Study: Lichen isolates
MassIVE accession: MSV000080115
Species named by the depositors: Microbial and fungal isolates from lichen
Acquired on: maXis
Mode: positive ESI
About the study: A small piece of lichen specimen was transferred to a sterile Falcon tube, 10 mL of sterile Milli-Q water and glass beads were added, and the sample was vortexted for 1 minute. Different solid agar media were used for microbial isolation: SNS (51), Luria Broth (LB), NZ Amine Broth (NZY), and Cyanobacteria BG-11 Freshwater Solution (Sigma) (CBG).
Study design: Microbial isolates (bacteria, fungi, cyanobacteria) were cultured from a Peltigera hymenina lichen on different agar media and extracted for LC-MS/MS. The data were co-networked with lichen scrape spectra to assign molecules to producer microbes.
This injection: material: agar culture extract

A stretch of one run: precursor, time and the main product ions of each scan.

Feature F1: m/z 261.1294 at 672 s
90.9742 6
146.0261 8
146.0887 7
163.9384 7
169.0361 7
217.1964 9
221.2721 7
243.1306 9
244.9340 7
259.1229 6
261.1309 100

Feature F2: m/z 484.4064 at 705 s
129.1001 7
158.9691 8
248.2503 7
308.3012 17
317.1344 6
318.1190 6
353.1454 8
361.2858 6
371.3271 10
425.8131 7
438.3933 5
441.9607 7
443.1205 8
449.3685 7
469.2021 6
482.2558 8
484.4105 100

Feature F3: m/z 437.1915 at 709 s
137.9818 6
154.0045 5
160.8240 5
217.0793 6
258.1183 5
290.8687 8
293.1305 5
322.8044 5
325.7291 6
333.9162 7
340.7705 5
358.3565 5
379.1538 5
383.3004 7
415.2095 5
419.3852 5
421.3784 6
422.3555 11
423.0330 6
427.0420 7
435.2206 7
437.1949 100

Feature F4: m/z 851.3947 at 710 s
158.9740 9
270.9758 9
437.1242 8
437.1877 100
438.1956 16
440.1839 9
450.0900 8
539.2524 8
727.5345 10
752.1993 9
755.7681 8
767.3521 10
784.6118 8
807.9474 6
807.9880 8
824.9006 10

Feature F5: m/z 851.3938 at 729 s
219.0102 10
226.9514 8
303.1272 13
334.3891 8
354.1596 9
437.1160 7
437.1898 100
438.1950 22
439.1974 11
439.3368 8
440.5182 7
576.3414 8
747.1804 10
762.8050 7
784.5236 8
787.6591 8
807.9940 8
828.2371 7
838.4471 8

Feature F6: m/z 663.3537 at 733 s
239.1803 3
288.9433 4
317.1997 2
348.0874 2
365.1047 8
421.1327 3
422.1322 2
435.7931 2
437.1867 2
488.9568 3
499.1186 3
501.3010 9
501.5092 2
502.2978 3
526.7899 2
533.8025 2
562.9587 2
585.8307 3
600.3478 2
630.3248 2
654.8648 3
663.3540 100

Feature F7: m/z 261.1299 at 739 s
98.9995 8
103.0221 10
145.0412 9
148.9460 8
160.8440 7
171.0423 7
191.9653 7
204.1031 8
207.8741 8
215.7467 8
227.0561 7
243.7671 9
245.0616 7
259.1743 9
261.1283 100

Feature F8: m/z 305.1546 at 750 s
115.1431 10
123.1170 6
138.1805 9
139.9549 10
147.1177 7
205.0626 7
226.8763 6
227.8787 6
237.1011 9
239.8674 6
242.2253 8
244.8717 8
249.1447 10
264.9127 7
267.2047 7
273.0307 6
280.8708 12
292.1667 6
303.1862 8
305.1569 100

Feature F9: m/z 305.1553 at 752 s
102.9313 7
107.9671 8
119.9552 7
175.0615 7
201.9196 7
209.1760 7
221.2308 7
227.2033 7
233.1702 7
239.1562 6
249.0192 6
251.0271 8
263.9109 7
265.8953 6
281.9159 6
283.8677 7
285.1837 6
287.2039 7
290.8415 8
303.1342 6
303.1965 7
305.1555 100

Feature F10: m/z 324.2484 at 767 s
83.0539 7
142.1391 6
160.9400 7
167.0108 7
167.0569 10
172.9217 7
175.0824 8
185.0789 9
190.0672 7
206.0156 12
212.0789 7
223.0997 8
239.1651 11
252.9859 7
261.8859 9
267.2535 7
276.9318 8
280.1483 35
281.1549 7
285.2746 7
320.0956 7
324.2481 100

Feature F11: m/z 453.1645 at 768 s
146.0934 6
192.0922 6
193.1917 6
235.0033 6
235.1497 6
269.1733 6
306.0901 6
313.2632 7
319.8250 11
324.2468 6
340.1330 12
341.1340 7
375.0217 7
375.2915 8
400.1355 6
405.9053 6
407.7862 6
413.2720 7
429.0140 6
451.0869 8
451.2718 6
453.1641 100

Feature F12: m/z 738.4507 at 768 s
114.9744 6
147.9541 5
158.9589 9
175.0271 6
239.9598 5
240.1479 5
280.1772 5
324.2491 14
325.2475 5
351.1915 6
397.2344 5
400.0479 7
437.1031 5
437.1919 100
438.1316 5
438.1944 28
439.1900 9
440.2097 7
455.2043 6
586.4768 5
638.6829 6
653.1601 6

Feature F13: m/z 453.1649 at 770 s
150.0900 7
154.0836 7
173.0789 6
184.8922 6
198.0803 7
226.9574 6
233.0578 7
285.0594 6
306.0835 9
329.8334 6
339.2548 8
340.1320 9
368.0398 6
420.4007 6
431.3179 7
450.2422 6
451.1719 9
451.2945 6
453.1653 100

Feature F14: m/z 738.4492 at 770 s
303.1134 8
379.8595 11
384.2088 7
437.1898 100
437.8155 8
438.1958 35
439.1974 6
624.8660 8
690.0166 7

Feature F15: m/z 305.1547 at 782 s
112.0756 8
119.0848 9
157.8694 8
187.7722 7
208.9833 8
239.8677 7
245.0775 7
247.0977 7
249.1135 7
263.9044 7
265.9051 7
280.8610 6
282.1133 6
282.9965 8
283.8778 7
298.8697 8
303.1455 7
305.1555 100

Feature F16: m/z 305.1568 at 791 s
137.1158 5
195.1472 5
223.9160 6
228.1585 7
233.1035 6
237.8805 6
241.2229 6
245.8915 7
256.0440 6
279.0427 7
285.8127 6
296.8705 7
303.1422 23
305.1568 100

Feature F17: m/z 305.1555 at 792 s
149.0214 4
187.0119 3
189.1218 4
212.2443 4
215.9136 4
218.8658 4
237.8879 3
241.1485 3
258.8734 3
260.1592 4
262.8306 4
263.8990 5
265.2887 4
284.0789 4
289.2144 3
292.8169 4
298.8833 4
303.0233 3
303.1377 25
303.1837 3
303.2600 3
305.1577 100

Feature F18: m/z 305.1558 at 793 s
50.0505 6
124.9703 6
168.0724 5
177.1721 8
203.9186 6
208.7906 6
217.7867 5
217.8748 6
222.1496 6
258.2431 7
263.1568 6
281.0645 7
281.1380 5
281.9128 6
284.9890 5
297.2409 6
303.1386 31
305.1562 100

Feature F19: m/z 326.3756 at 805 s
95.0260 7
135.1187 5
183.0348 5
186.2211 21
187.2161 4
207.0913 7
227.0563 5
236.0022 5
260.9077 5
263.8609 5
267.2633 4
283.1671 5
304.9283 5
326.3760 100

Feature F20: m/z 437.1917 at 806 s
218.9126 6
280.2337 6
297.0791 8
303.1213 6
321.0718 7
336.7768 6
339.3385 7
353.3692 8
357.3576 8
368.0086 8
373.2121 6
380.9846 8
382.9335 6
421.3573 18
422.3652 9
430.6561 9
435.1825 6
437.1910 100

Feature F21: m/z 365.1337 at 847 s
93.0708 10
140.0612 6
158.9668 7
171.0843 9
174.1438 6
177.1324 9
202.1293 9
226.9528 5
240.2133 9
243.1062 7
253.1415 6
263.1215 7
269.2076 14
286.1866 7
316.8569 8
337.1980 6
345.2460 9
349.2889 8
349.9029 6
355.3335 6
365.1342 100

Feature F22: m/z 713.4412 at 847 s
218.9250 8
221.2133 10
226.9538 8
240.9079 8
265.9638 8
269.2001 9
337.1541 7
349.0992 11
367.1511 6
369.2631 10
401.2973 15
410.1801 7
412.1738 9
420.3074 11
455.3081 8
483.7349 10
566.1383 8
575.6161 7
581.2791 9
647.2236 7
647.3451 7
713.4406 100

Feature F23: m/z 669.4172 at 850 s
133.1040 8
171.1438 7
252.1445 8
264.9223 9
277.1835 8
332.1905 7
352.2404 7
395.8868 10
414.4673 7
438.8068 9
458.1485 8
538.6053 6
549.2492 8
557.8516 8
559.7665 10
567.3311 7
575.6960 6
580.7885 6
597.3528 9
649.4419 8
663.1477 8
669.4169 100

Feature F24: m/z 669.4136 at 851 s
127.0324 7
135.0770 8
287.1516 5
337.6948 7
347.0267 8
348.0136 6
375.0258 7
402.2647 6
407.2180 6
469.9136 7
628.6928 6
663.3379 9
666.4172 6
666.4592 6
667.5070 6
669.4157 100

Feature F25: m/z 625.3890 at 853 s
119.0805 5
215.0793 5
223.1386 5
270.1020 5
319.2527 4
351.1399 5
375.1919 4
394.9929 5
457.2295 5
500.8064 5
510.3207 5
563.0686 5
568.0765 5
591.7241 5
611.6576 5
615.1511 4
619.8661 5
621.4976 4
622.3199 5
623.2504 5
623.3514 5
625.3908 100

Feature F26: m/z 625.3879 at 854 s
158.9630 4
160.9502 4
215.0897 4
226.9484 4
232.1077 4
287.1500 4
305.9407 4
327.1171 4
331.1831 4
337.1281 4
340.1865 4
352.2482 4
403.0796 3
422.8938 4
430.9212 4
465.9225 4
469.7928 4
507.7787 4
572.5490 4
604.5306 6
623.3444 4
625.3923 100

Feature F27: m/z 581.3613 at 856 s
109.1013 5
158.9666 5
203.9157 5
270.2752 4
280.2775 5
302.1750 4
303.1480 4
308.2217 4
320.2526 4
331.1672 5
336.2333 4
379.9176 4
398.9543 4
431.0162 5
498.8348 5
509.2643 4
517.7436 5
532.7324 4
542.2843 4
561.4164 4
563.3658 5
581.3644 100

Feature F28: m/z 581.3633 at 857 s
129.9814 5
158.9616 4
178.9275 4
186.0838 4
188.0532 5
215.9342 4
227.1291 5
230.8329 4
245.1024 4
270.2737 4
296.9115 5
299.1519 4
305.1232 4
359.4005 4
359.8912 5
448.3312 4
459.5005 5
486.8343 4
578.3502 4
579.0828 4
579.8494 5
581.3652 100

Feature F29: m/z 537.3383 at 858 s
127.0348 5
151.1601 7
177.1245 7
188.0589 5
227.0926 6
270.2854 7
271.1434 5
295.1790 5
305.3147 7
313.1054 5
321.2404 5
340.8922 5
398.8435 5
411.3337 5
425.7971 6
449.1918 5
469.0129 5
481.2429 5
489.8609 5
505.8257 6
515.8224 6
537.3386 100

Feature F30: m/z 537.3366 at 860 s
146.9177 8
179.1461 6
265.9573 5
294.9191 6
301.1383 6
303.1450 6
319.3951 6
333.2077 5
337.1267 6
362.9186 6
371.9644 5
373.0132 5
422.6855 6
425.2059 6
444.2111 5
453.0599 7
458.2517 6
486.9138 6
507.8645 5
508.3163 8
532.5355 5
537.3405 100

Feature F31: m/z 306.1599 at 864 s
123.1170 27
143.1899 24
156.9802 29
157.1024 27
176.9944 47
215.1451 33
249.1604 24
267.0876 28
297.0176 23
306.1622 100

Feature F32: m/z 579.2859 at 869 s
178.2302 6
265.9531 7
267.7250 10
271.9000 6
292.9764 6
300.1642 7
301.1383 100
302.1502 18
303.1404 7
308.8857 6
317.1782 7
351.7246 7
352.2885 6
353.2717 6
365.1313 8
376.8890 6
444.1550 7
488.3537 6
518.4265 7
544.0504 6
576.5074 7
577.3248 9

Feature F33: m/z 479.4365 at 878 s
125.1084 11
142.9473 8
182.0831 9
195.0917 8
225.1339 8
265.1010 7
283.2513 7
299.8513 7
321.3251 23
322.3336 10
326.2864 8
337.1321 8
344.0377 7
366.8155 11
421.3571 21
450.0780 9
461.4283 36
462.4279 17
463.4210 14
477.3189 11
477.4342 8
479.4392 100

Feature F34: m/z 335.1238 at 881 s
85.9338 5
169.8994 5
192.1810 5
248.9004 7
268.8640 5
273.1432 5
275.9233 5
294.0245 6
295.1348 5
296.8812 6
310.8452 6
329.9570 5
332.3257 6
333.1882 5
335.1245 100

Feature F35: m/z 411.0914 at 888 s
131.1637 3
198.0491 3
225.8638 2
252.2643 2
261.0294 2
266.0052 2
268.2498 2
269.1698 2
278.2812 2
282.9256 2
303.7022 2
315.1557 3
338.2064 2
347.7977 2
355.1973 2
357.1807 3
358.0991 2
383.0736 3
391.2468 2
396.0329 2
409.2521 2
411.0922 100

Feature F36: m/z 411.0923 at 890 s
116.0503 1
133.1016 1
143.0182 1
168.0539 1
175.9498 1
203.1429 1
209.1785 1
213.7719 1
213.8330 1
220.1423 1
247.0908 1
254.2122 1
260.2871 1
267.2889 1
280.8403 1
295.1575 1
316.3494 1
362.3451 1
376.7462 1
385.8170 1
409.2682 1
411.0918 100

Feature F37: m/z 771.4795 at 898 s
158.9655 6
194.9884 5
226.9437 5
245.0335 7
288.1590 6
294.9389 5
352.1694 5
381.1285 5
403.1510 5
403.8227 6
409.4135 5
437.2029 5
437.7400 6
473.1027 6
492.2149 7
498.9092 6
702.8001 5
723.1063 6
737.6295 5
768.4547 5
769.5365 11
771.4809 100

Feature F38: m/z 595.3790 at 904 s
105.0094 8
186.0929 7
199.1010 8
226.9465 7
239.7686 7
246.1158 7
263.0692 7
294.2401 10
298.2948 8
299.3029 7
301.1294 9
321.8535 7
342.2708 7
347.1561 10
416.0083 8
432.6908 11
550.2477 8
560.8123 7
562.3593 7
592.5512 10
593.4430 7
595.3801 100

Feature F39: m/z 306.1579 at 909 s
123.9841 38
149.0237 100
154.0833 34
156.8953 33
216.9030 27
249.9369 38
276.1803 31
288.7540 24
304.1465 24
304.2979 28

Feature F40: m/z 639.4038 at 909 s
121.9560 1
128.9533 1
185.0792 1
226.9426 1
301.1404 4
301.1728 1
303.6996 1
306.1464 2
309.2362 1
321.8613 1
337.0773 1
364.2962 1
421.2422 1
449.9471 1
528.3273 1
553.2998 3
557.9749 1
563.3003 1
609.3366 1
636.3962 1
636.8484 1
639.4065 100

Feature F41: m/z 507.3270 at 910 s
95.0921 7
109.1014 8
155.0636 10
164.9188 7
177.0053 9
191.1227 11
223.7814 8
261.1396 9
285.1605 7
288.9644 7
302.1339 8
408.7214 5
421.2422 8
455.4312 8
504.3271 8
505.3199 11
507.3289 100

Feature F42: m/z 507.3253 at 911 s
130.0359 7
216.0894 6
245.1026 6
302.1027 7
319.1567 11
324.2116 7
377.7369 6
423.0415 7
435.2393 7
437.2229 15
455.3546 11
505.2617 6
507.3295 100

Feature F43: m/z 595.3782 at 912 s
117.0108 1
140.0656 1
141.0496 1
155.0676 2
171.0567 2
186.0766 1
189.0670 1
200.1050 1
248.0745 1
298.2640 1
298.3095 2
308.2914 1
311.1918 2
381.8440 1
390.3148 1
509.2685 3
510.2698 2
514.3431 1
541.6537 1
552.0236 1
564.1026 1
595.3796 100

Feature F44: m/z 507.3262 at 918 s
155.0661 2
156.0765 1
170.0872 1
171.0637 2
184.1002 1
242.8548 1
260.1273 1
306.8886 1
381.1848 1
382.1880 1
421.2131 3
422.2304 1
432.6503 1
435.2304 1
436.2390 2
439.6710 1
444.7438 1
482.0857 1
487.3450 1
505.3262 1
505.3676 1
507.3298 100

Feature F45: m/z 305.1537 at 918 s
49.9211 8
95.0435 6
121.0214 6
149.0250 16
167.0290 8
189.1357 6
245.8947 7
252.8153 6
257.1281 6
258.2272 5
295.1993 6
305.1555 100

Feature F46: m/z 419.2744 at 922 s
83.8796 1
156.0641 2
171.0716 2
194.1144 1
209.7898 2
221.8146 1
244.7600 2
266.7921 2
293.1320 2
294.1368 2
307.2235 2
316.3291 2
325.7796 2
334.1823 2
335.8907 2
349.1958 2
363.6659 2
384.1858 2
397.9019 2
402.4129 2
417.3256 2
419.2763 100

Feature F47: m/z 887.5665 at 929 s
158.9639 2
226.9528 3
269.1015 2
282.8722 2
294.9355 3
316.2577 3
388.2793 3
401.9411 2
459.9054 2
470.1893 3
563.5117 3
574.3214 3
676.7739 3
722.4643 2
786.4801 3
821.0517 2
842.6299 2
858.5350 3
879.5225 2
882.2458 2
885.6544 2
887.5690 100

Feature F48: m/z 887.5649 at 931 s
226.2233 2
226.9539 3
265.9667 2
285.0325 2
301.2174 2
305.9685 2
387.2796 1
430.9212 2
445.1717 1
486.9001 2
549.1891 1
571.3193 2
650.2949 2
725.5271 2
726.5436 2
872.8013 2
875.3198 2
878.7799 2
882.4360 2
883.9739 2
884.7966 1
887.5671 100

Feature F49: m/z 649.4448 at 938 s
163.1190 9
165.1002 9
181.0799 8
194.1198 11
264.9324 7
310.2064 10
311.2097 8
319.2141 8
320.2298 11
350.1819 9
351.0354 10
351.2927 9
362.9221 12
375.2651 7
392.2641 9
457.2677 8
647.4053 8
649.4489 100

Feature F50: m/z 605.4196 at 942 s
198.9665 8
227.9600 6
265.1461 8
267.8332 7
308.8266 7
317.1293 8
328.2340 7
330.1190 7
331.2229 7
334.2783 11
336.9272 7
356.2491 8
362.9940 7
461.2471 7
466.9112 8
469.9137 8
481.1506 9
492.8163 7
571.3066 10
603.4838 7
603.5914 7
605.4222 100

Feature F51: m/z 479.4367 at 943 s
125.1063 9
138.0569 6
145.0444 6
158.9945 6
176.9659 6
204.0753 6
225.1398 13
304.8735 5
321.3311 6
365.1367 5
409.2457 6
421.3549 22
461.2586 9
461.4246 27
461.7536 11
462.2686 6
462.4191 13
463.8079 6
476.7999 5
477.2496 6
477.2851 12
479.4391 100

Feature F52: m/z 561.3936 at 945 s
158.9669 4
198.9753 4
202.8290 5
260.1597 6
304.1440 6
334.8376 4
343.0235 5
435.2090 4
440.8158 7
453.3272 5
500.8471 7
541.2847 4
550.3942 6
552.9420 5
559.3962 10
561.3962 100

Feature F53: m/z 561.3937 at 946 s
186.8843 6
218.0219 6
241.0747 7
290.7027 7
308.2710 5
309.3028 5
325.1657 7
345.1868 5
446.3279 7
506.3899 7
508.8955 7
509.4402 6
512.2833 6
518.9768 6
519.0267 5
522.9519 6
552.1509 7
552.9464 7
558.5440 5
559.5211 7
559.8431 9
561.3977 100

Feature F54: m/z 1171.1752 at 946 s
226.9487 6
265.9443 4
378.0273 4
411.1965 4
481.4437 3
509.2784 4
572.8688 3
596.4982 3
596.9504 4
597.0826 100
598.0847 33
598.7825 3
598.8826 5
599.0906 10
600.1106 4
859.7563 4
1036.7227 3
1041.1687 4
1122.7754 4
1124.0629 3

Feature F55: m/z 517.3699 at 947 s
107.9631 8
171.0661 8
177.1219 10
299.0661 10
315.1762 8
316.2156 12
344.1817 7
349.1607 7
359.1707 9
361.3846 8
382.8099 7
437.8160 8
439.0537 10
459.7570 8
461.2520 11
497.2097 11
497.3547 5
515.2292 8
515.4461 9
517.3682 100

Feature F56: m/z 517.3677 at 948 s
107.0818 8
145.1330 6
195.0028 7
196.9225 8
223.0555 6
243.1186 7
264.0941 6
287.1436 6
322.2292 7
325.2805 6
336.2300 6
344.1374 7
354.1114 7
356.1556 6
383.3085 6
440.8405 8
474.3470 7
480.4135 7
484.4836 8
485.0753 7
496.6817 7
517.3679 100

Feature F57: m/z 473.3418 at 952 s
158.9690 4
163.1087 4
173.0735 4
221.1123 4
334.7275 4
352.0314 4
372.3017 4
374.7636 4
419.9639 4
440.7812 5
441.2661 4
445.2218 4
471.2086 4
471.2864 5
471.3253 4
473.3417 100

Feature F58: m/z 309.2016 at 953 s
109.1014 4
111.0392 4
115.0578 3
149.0212 4
151.0035 3
184.1700 4
184.2056 3
186.1530 5
189.2151 3
207.9948 4
221.1514 7
230.7484 4
233.0337 5
248.1689 3
249.8210 4
252.0058 3
263.1504 3
284.2975 8
289.2418 4
293.1954 4
297.1964 4
309.2021 100

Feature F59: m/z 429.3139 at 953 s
88.8737 6
150.9986 7
203.0896 7
226.9479 7
227.9572 6
313.1476 8
353.8791 6
362.9327 8
376.7782 9
427.2974 7
429.3150 100

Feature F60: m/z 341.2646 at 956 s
128.1002 7
162.9030 9
164.9876 14
208.0779 7
211.2075 9
244.9404 8
301.8568 9
304.3083 9
323.1335 6
327.2144 7
339.1704 7
339.2475 12
339.3501 6
341.2661 100

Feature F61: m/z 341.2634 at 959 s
121.0980 8
126.0920 7
149.1211 7
171.1206 6
187.1863 8
232.1927 6
239.1561 7
268.2732 9
276.7368 6
301.1342 6
302.9888 7
304.2964 7
315.7628 7
338.3349 7
339.1082 7
339.2693 5
339.3656 5
341.2643 100

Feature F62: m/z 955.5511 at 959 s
140.0681 6
226.9545 9
343.2257 7
461.1960 7
462.1583 7
530.3969 8
580.4584 7
645.3317 10
647.3344 6
685.3458 16
686.2471 7
708.2095 8
751.1741 7
885.2944 7
887.5715 100
888.5768 36
889.5758 18
889.7119 7
890.5847 7
893.4680 7
909.5565 17
955.5565 23

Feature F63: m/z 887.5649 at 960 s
151.1500 1
212.1455 1
226.9571 1
290.1627 1
365.0823 1
541.3247 1
571.2951 1
610.4905 1
703.9087 1
705.5573 1
725.5155 1
726.5233 1
759.1804 1
811.2545 1
837.4553 1
843.3118 1
869.7747 1
872.6533 1
879.3395 1
884.5584 1
885.5181 1
887.5693 100
